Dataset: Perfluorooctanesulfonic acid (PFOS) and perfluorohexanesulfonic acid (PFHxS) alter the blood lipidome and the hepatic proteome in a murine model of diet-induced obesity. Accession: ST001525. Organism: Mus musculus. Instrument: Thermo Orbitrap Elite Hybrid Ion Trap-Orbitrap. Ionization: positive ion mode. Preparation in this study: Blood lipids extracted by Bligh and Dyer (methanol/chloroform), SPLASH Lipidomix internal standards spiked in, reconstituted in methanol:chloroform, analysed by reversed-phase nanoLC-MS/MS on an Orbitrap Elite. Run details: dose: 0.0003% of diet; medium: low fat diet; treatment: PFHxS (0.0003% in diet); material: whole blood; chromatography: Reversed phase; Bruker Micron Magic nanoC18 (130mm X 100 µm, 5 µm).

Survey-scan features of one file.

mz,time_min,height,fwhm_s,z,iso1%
355.387,48.88,1.7e3,60,-,-
428.662,48.88,1.6e3,39,-,-
355.401,48.94,2.6e3,47,-,-
355.477,48.96,2.9e3,26,-,-
355.393,48.96,2.9e3,22,-,-
355.347,48.96,2.1e3,52,-,-
355.578,48.96,1.3e3,20,-,-
355.532,49.02,4.0e3,24,-,-
355.427,49.02,3.6e3,7,-,-
354.602,49.02,3.0e3,49,-,-
354.703,49.02,2.6e3,49,-,-
429.563,49.02,2.4e3,39,-,-
429.476,49.02,2.2e3,24,-,-
354.648,49.07,3.5e3,33,-,-
355.488,49.07,3.3e3,37,-,-
355.435,49.07,2.8e3,41,-,-
354.608,49.07,2.7e3,30,-,-
428.475,49.07,2.7e3,44,-,-
428.468,49.07,2.4e3,41,-,-
354.674,49.07,2.3e3,16,-,-
429.501,49.11,3.2e3,22,-,-
354.546,49.11,3.2e3,44,-,-
354.615,49.11,3.1e3,40,-,-
509.098,49.11,3.1e3,14,-,-
355.462,49.11,3.0e3,79,-,-
354.764,49.11,3.0e3,14,-,-
429.494,49.11,3.0e3,30,-,-
429.678,49.11,2.9e3,12,-,-
354.623,49.11,2.8e3,44,-,-
429.486,49.11,2.7e3,42,-,-
429.692,49.11,2.7e3,37,-,-
428.495,49.11,2.6e3,56,-,-
354.776,49.11,2.5e3,46,-,-
355.369,49.11,2.2e3,42,-,-
429.424,49.11,2.2e3,28,-,-
354.770,49.11,2.1e3,49,-,-
428.720,49.11,2.0e3,26,-,-
355.626,49.11,1.5e3,14,-,-
354.637,49.17,4.2e3,27,-,-
355.598,49.17,4.2e3,53,-,-
355.510,49.17,3.5e3,21,-,-
354.678,49.17,3.4e3,48,-,-
429.789,49.17,3.3e3,49,-,-
428.522,49.17,3.1e3,20,-,-
428.503,49.17,2.6e3,49,-,-
354.574,49.17,2.0e3,48,-,-
355.632,49.17,1.7e3,48,-,-
355.665,49.20,1.7e3,33,-,-
354.192,49.24,7.9e3,24,-,-
354.542,49.24,3.4e3,33,-,-
355.354,49.24,3.2e3,45,-,-
384.987,49.24,3.1e3,41,-,-
355.471,49.24,3.0e3,76,-,-
354.594,49.24,2.5e3,41,-,-
354.582,49.24,2.5e3,24,-,-
355.591,49.24,2.4e3,24,-,-
640.072,49.24,2.4e3,37,-,-
764.571,49.28,8.9e3,19,1,52
427.922,49.28,8.4e3,25,-,-
945.196,49.28,7.1e3,36,-,-
429.662,49.28,6.4e3,40,-,-
607.389,49.28,6.1e3,59,-,-
1098.254,49.28,4.8e3,24,-,-
491.089,49.28,4.5e3,32,-,-
355.499,49.28,4.3e3,32,-,-
354.644,49.28,4.2e3,24,-,-
429.632,49.28,4.1e3,13,-,-
411.133,49.28,4.1e3,41,-,-
443.141,49.28,4.1e3,19,-,-
429.555,49.28,4.1e3,33,-,-
429.717,49.28,3.9e3,30,-,-
355.421,49.28,3.8e3,36,-,-
355.380,49.28,3.7e3,30,-,-
355.571,49.28,3.7e3,45,-,-
428.571,49.28,3.5e3,27,-,-
429.765,49.28,3.5e3,27,-,-
730.140,49.28,3.4e3,44,-,-
442.011,49.28,3.3e3,20,-,-
428.527,49.28,3.3e3,24,-,-
428.551,49.28,3.1e3,37,-,-
402.988,49.28,3.1e3,80,-,-
422.219,49.28,3.1e3,28,-,-
354.665,49.28,2.9e3,62,-,-
832.238,49.35,3.6e3,43,-,-
787.108,49.35,3.0e3,19,-,-
683.006,49.35,2.2e3,33,-,-
730.158,49.42,3.2e3,33,-,-
355.546,49.42,2.9e3,53,-,-
429.700,49.62,3.2e3,58,-,-
947.195,49.62,2.4e3,25,-,-
428.740,49.84,4.6e3,68,-,-
385.241,49.91,9.1e3,33,-,-
608.988,49.91,8.8e3,33,-,-
429.564,49.91,8.1e3,21,-,-
429.618,49.91,8.0e3,33,-,-
714.109,49.91,6.4e3,37,-,-
460.988,49.91,6.4e3,33,-,-
428.575,49.91,5.5e3,25,-,-
399.039,49.91,5.4e3,17,-,-
901.209,49.91,5.1e3,21,-,-
1336.342,49.91,4.6e3,46,-,-
366.013,49.91,4.4e3,17,-,-
457.084,50.05,8.4e3,68,-,-
669.154,50.05,7.9e3,40,-,-
414.057,50.11,9.3e3,60,-,-
1098.255,50.11,8.5e3,33,-,-
623.614,50.11,8.0e3,51,-,-
634.649,50.11,7.5e3,33,-,-
786.129,50.11,7.4e3,60,-,-
970.244,50.11,7.4e3,37,-,-
508.083,50.11,7.0e3,64,-,-
429.673,50.18,8.7e3,44,-,-
1192.301,50.18,7.6e3,42,-,-
361.060,50.18,5.6e3,37,-,-
571.166,50.25,8.2e3,80,-,-
428.490,50.25,6.6e3,28,-,-
517.123,50.32,9.1e3,84,-,-
623.076,50.32,7.5e3,48,-,-
787.108,50.32,7.5e3,40,-,-
428.596,50.32,7.4e3,40,-,-
552.018,50.38,9.3e3,48,-,-
491.035,50.38,9.2e3,52,-,-
640.071,50.38,8.3e3,48,-,-
441.298,50.38,8.2e3,47,-,-
490.092,50.38,8.1e3,60,-,-
429.692,50.38,7.6e3,28,-,-
1054.296,50.38,7.6e3,39,-,-
832.293,50.38,7.5e3,35,-,-
818.256,50.38,6.4e3,27,-,-
496.201,50.44,9.1e3,32,-,-
587.548,50.44,8.5e3,89,-,-
430.389,50.44,8.3e3,56,-,-
774.601,50.44,7.9e3,88,-,-
817.256,50.44,7.2e3,60,-,-
811.197,50.44,5.8e3,27,-,-
367.336,50.51,8.4e3,114,-,-
523.375,50.51,8.1e3,76,-,-
504.595,50.57,8.5e3,64,-,-
792.244,50.63,5.7e3,57,-,-
457.120,50.63,5.5e3,32,-,-
803.240,50.69,5.4e3,53,-,-
686.180,50.90,5.7e3,61,-,-
597.155,50.90,5.5e3,37,-,-
420.031,50.90,3.9e3,21,-,-
814.557,50.97,8.9e3,70,-,-
581.122,50.97,5.2e3,37,-,-
428.574,50.97,4.3e3,33,-,-
559.131,50.97,4.1e3,46,-,-
485.113,50.97,3.9e3,46,-,-
353.267,51.04,6.1e3,66,-,-
437.325,51.04,4.9e3,29,-,-
411.362,51.04,4.3e3,46,-,-
768.553,51.11,8.5e3,72,-,-
744.588,51.11,7.8e3,72,-,-
627.533,51.11,7.1e3,66,-,-
537.393,51.11,6.5e3,58,-,-
495.188,51.11,6.3e3,58,-,-
816.572,51.11,6.2e3,66,-,-
399.326,51.11,5.9e3,50,-,-
438.297,51.11,5.3e3,21,-,-
818.255,51.11,4.9e3,29,-,-
850.552,51.11,4.8e3,37,-,-
578.344,51.11,4.7e3,21,-,-
710.166,51.11,4.5e3,45,-,-
798.561,51.11,4.1e3,87,-,-
557.151,51.11,4.0e3,33,-,-
718.573,51.11,3.7e3,42,-,-
766.537,51.18,6.9e3,66,-,-
815.633,51.18,6.8e3,50,-,-
494.390,51.18,4.6e3,29,-,-
370.241,51.18,3.2e3,37,-,-
423.324,51.24,3.6e3,29,-,-
730.573,51.31,7.6e3,58,-,-
812.538,51.31,6.5e3,52,-,-
733.556,51.31,6.1e3,54,-,-
788.541,51.31,4.3e3,34,-,-
400.378,51.31,3.3e3,21,-,-
623.409,51.38,6.8e3,62,-,-
396.370,51.38,6.1e3,144,-,-
516.305,51.38,5.6e3,38,-,-
807.570,51.38,5.5e3,77,-,-
704.577,51.38,4.1e3,49,-,-
754.537,51.38,4.1e3,72,-,-
625.516,51.38,3.1e3,40,-,-
468.308,51.52,4.1e3,58,-,-
732.589,51.67,1.5e3,43,-,-
755.619,51.67,1.4e3,54,-,-
755.540,51.74,1.5e3,41,-,-
791.622,51.74,1.5e3,37,-,-
724.495,51.80,1.5e3,47,-,-
800.578,51.84,1.7e3,115,-,-
785.651,51.84,1.5e3,111,-,-
775.604,51.94,1.6e3,22,-,-
364.261,52.04,7.9e3,115,-,-
566.321,52.04,1.1e3,14,-,-
655.564,52.04,1.0e3,20,-,-
828.498,52.06,1.1e3,18,-,-
626.520,52.06,1.1e3,13,-,-
723.492,52.10,3.3e3,87,-,-
382.044,52.10,1.1e3,21,-,-
